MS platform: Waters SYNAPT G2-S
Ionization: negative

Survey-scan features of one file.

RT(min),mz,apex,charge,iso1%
0.56,272.958,1.4e5,-,-
0.56,158.978,3.7e4,1,13
0.56,114.988,9.2e3,1,15
0.56,275.958,5.2e3,-,-
0.59,164.934,1.9e4,-,-
0.59,120.944,4.8e3,-,-
0.59,136.939,4.3e3,-,-
0.60,238.878,9.4e3,-,-
0.62,307.150,4.6e3,-,-
0.64,124.007,3.2e4,-,-
0.65,135.029,4.5e3,-,-
0.67,195.050,1.1e5,-,-
0.67,179.055,5.4e4,1,5
0.67,161.045,1.1e4,-,-
0.67,155.045,1.0e4,-,-
0.67,351.056,1.0e4,1,12
0.67,466.123,9.8e3,-,-
0.67,191.055,7.7e3,-,-
0.67,177.040,6.3e3,-,-
0.67,165.040,5.6e3,-,-
0.67,131.034,4.8e3,-,-
0.67,665.214,4.6e3,-,-
0.69,173.008,7.6e4,-,-
0.69,341.108,7.1e4,1,11
0.69,377.085,5.7e4,1,11
0.69,149.045,4.7e4,-,-
0.69,439.084,4.4e4,-,-
0.69,154.998,1.6e4,1,6
0.69,387.114,6.2e3,-,-
0.69,117.019,5.8e3,-,-
0.71,133.014,3.0e4,-,-
0.71,115.003,1.6e4,-,-
0.71,601.135,7.8e3,1,15
0.71,539.138,6.5e3,1,19
0.72,166.017,1.5e5,1,4
0.72,369.103,5.3e3,-,-
0.72,209.030,4.3e3,-,-
0.74,145.013,3.4e4,-,-
0.74,196.028,2.1e4,-,-
0.74,224.023,1.7e4,-,-
0.74,101.024,1.2e4,-,-
0.77,187.072,7.3e3,-,-
0.79,191.019,1.2e6,1,5
0.79,111.008,6.6e5,1,4
0.79,254.981,1.6e5,1,5
0.79,175.024,3.3e4,1,6
0.79,405.028,1.4e4,1,13
0.79,383.046,5.9e3,1,13
0.80,421.002,8.5e3,1,12
0.84,147.029,1.5e4,1,6
0.84,467.091,1.5e4,1,22
0.85,243.062,3.7e4,-,-
0.85,153.030,1.8e4,-,-
0.85,257.113,5.9e3,-,-
0.87,167.020,9.2e4,-,-
0.87,217.034,8.4e3,-,-
0.87,199.024,5.1e3,-,-
0.89,173.986,8.5e4,-,-
0.89,323.028,6.9e3,-,-
0.89,305.018,5.2e3,-,-
0.91,203.997,2.2e4,-,-
0.91,254.981,1.6e4,-,-
0.91,128.035,5.7e3,-,-
0.91,175.024,5.1e3,-,-
0.92,343.078,2.8e4,1,12
0.92,293.033,2.4e4,-,-
0.92,249.007,2.2e4,-,-
0.92,177.040,6.2e3,-,-
0.95,264.000,7.8e3,-,-
0.95,188.002,5.7e3,-,-
0.97,173.009,4.2e4,1,6
0.97,129.019,3.9e4,1,5
0.97,351.056,1.5e4,1,11
1.02,344.040,2.6e4,1,10
1.02,115.040,5.9e3,1,3
1.02,689.088,5.7e3,-,-
1.02,611.044,4.8e3,-,-
1.04,249.007,2.3e4,1,9
1.04,159.029,1.5e4,1,6
1.04,188.056,1.1e4,1,6
1.04,128.035,4.4e3,-,-
1.05,147.029,2.8e4,-,-
1.05,359.098,1.1e4,1,13
1.05,285.061,6.8e3,-,-
1.07,189.040,5.3e3,-,-
1.07,187.024,4.7e3,-,-
1.09,260.023,7.6e4,1,8
1.09,222.991,6.4e4,-,-
1.09,205.035,1.8e4,1,6
1.09,125.024,7.0e3,1,7
1.09,330.083,6.7e3,-,-
1.11,157.014,4.1e4,1,6
1.11,269.125,3.5e4,-,-
1.11,175.024,2.4e4,1,6
1.13,147.029,3.9e4,1,5
1.13,245.114,8.3e3,-,-
1.13,117.019,5.6e3,-,-
1.17,263.022,3.9e4,1,9
1.17,303.029,1.8e4,-,-
1.17,481.070,6.2e3,1,19
1.17,250.058,4.7e3,-,-
1.19,524.112,7.8e3,1,25
1.19,634.071,6.1e3,-,-
1.20,267.108,8.4e3,-,-
1.20,507.135,5.2e3,-,-
1.22,265.119,1.5e5,1,11
1.22,359.073,1.9e4,-,-
1.22,192.981,6.6e3,-,-
1.24,440.083,7.3e3,-,-
1.24,289.056,4.7e3,-,-
1.25,381.013,2.8e4,1,12
1.25,227.067,1.0e4,-,-
1.25,301.056,4.6e3,1,16
1.27,279.995,2.5e5,-,-
1.27,205.035,6.6e3,-,-
1.29,324.072,1.2e5,1,11
1.29,161.045,5.1e4,1,5
1.29,649.153,1.8e4,-,-
1.29,263.077,9.4e3,1,12
1.29,143.034,6.8e3,-,-
1.29,113.024,6.7e3,-,-
1.29,175.024,6.4e3,-,-
1.32,657.097,4.7e3,1,28
1.32,344.039,4.7e3,-,-
1.33,267.073,1.5e4,-,-
1.33,173.008,8.5e3,1,8
1.33,129.019,6.6e3,-,-
1.35,328.044,2.9e4,1,10
1.35,275.022,2.1e4,-,-
1.35,283.068,5.8e3,-,-
1.37,188.001,5.1e4,1,6
1.37,174.076,6.4e3,-,-
1.39,204.980,2.2e5,1,5
1.39,125.024,1.9e4,1,5
1.40,279.995,7.7e3,-,-
1.40,234.991,6.9e3,-,-
1.42,319.066,4.5e4,1,10
1.44,215.103,4.3e4,-,-
1.44,205.034,5.9e3,-,-
1.44,173.093,5.7e3,-,-
1.45,182.045,1.2e4,1,9
1.45,138.055,6.4e3,-,-
1.45,413.108,5.5e3,1,21
1.47,395.028,2.0e4,1,15
1.47,216.087,5.0e3,1,10
1.50,194.048,1.5e4,1,10
1.50,237.091,7.4e3,-,-
1.50,174.076,5.1e3,-,-
1.50,188.001,4.5e3,-,-
1.52,463.108,5.2e4,1,16
1.52,204.980,3.7e4,1,6
1.52,329.087,8.6e3,-,-
1.53,230.114,2.3e4,1,9
1.53,187.108,7.6e3,-,-
1.53,289.055,6.7e3,-,-
1.53,305.045,4.4e3,-,-
1.55,191.019,6.3e3,-,-
1.55,142.050,5.8e3,-,-
1.57,268.049,5.0e3,-,-
1.59,218.996,3.8e4,-,-
1.59,258.991,1.5e4,1,12
1.60,211.037,1.0e4,-,-
1.60,374.076,6.4e3,-,-
1.60,315.071,6.4e3,-,-
1.62,283.067,6.7e4,-,-
1.62,202.071,3.9e4,-,-
1.62,325.106,1.9e4,-,-
1.62,204.980,1.9e4,-,-
1.62,336.071,1.1e4,-,-
1.62,151.025,8.7e3,-,-
1.62,258.007,4.3e3,-,-
1.62,246.991,4.3e3,-,-
1.65,147.066,1.4e4,-,-
1.65,270.109,8.2e3,-,-
1.65,111.008,7.7e3,-,-
1.65,264.054,7.7e3,-,-
1.65,205.035,7.5e3,-,-
1.68,215.103,5.8e4,1,8
1.68,173.093,9.0e3,-,-
1.68,309.116,7.2e3,-,-
1.68,281.124,5.5e3,-,-
1.68,273.061,4.4e3,-,-
1.70,301.056,7.2e5,1,9
1.70,603.120,7.2e4,1,22
1.70,227.997,4.3e4,-,-
1.70,203.001,2.3e4,-,-
1.70,125.024,1.3e4,1,6
1.70,331.067,1.1e4,-,-
1.70,283.140,5.8e3,-,-
1.70,137.024,5.3e3,-,-
1.70,323.038,4.8e3,-,-
1.72,381.013,1.3e5,1,9
1.72,232.976,1.9e4,-,-
1.72,411.108,8.4e3,-,-
1.73,142.050,6.3e3,-,-
1.73,285.061,4.5e3,-,-
1.75,380.062,2.4e5,1,13
1.75,263.023,7.7e4,1,8
1.75,113.024,3.0e4,1,4
1.75,264.000,1.8e4,1,9
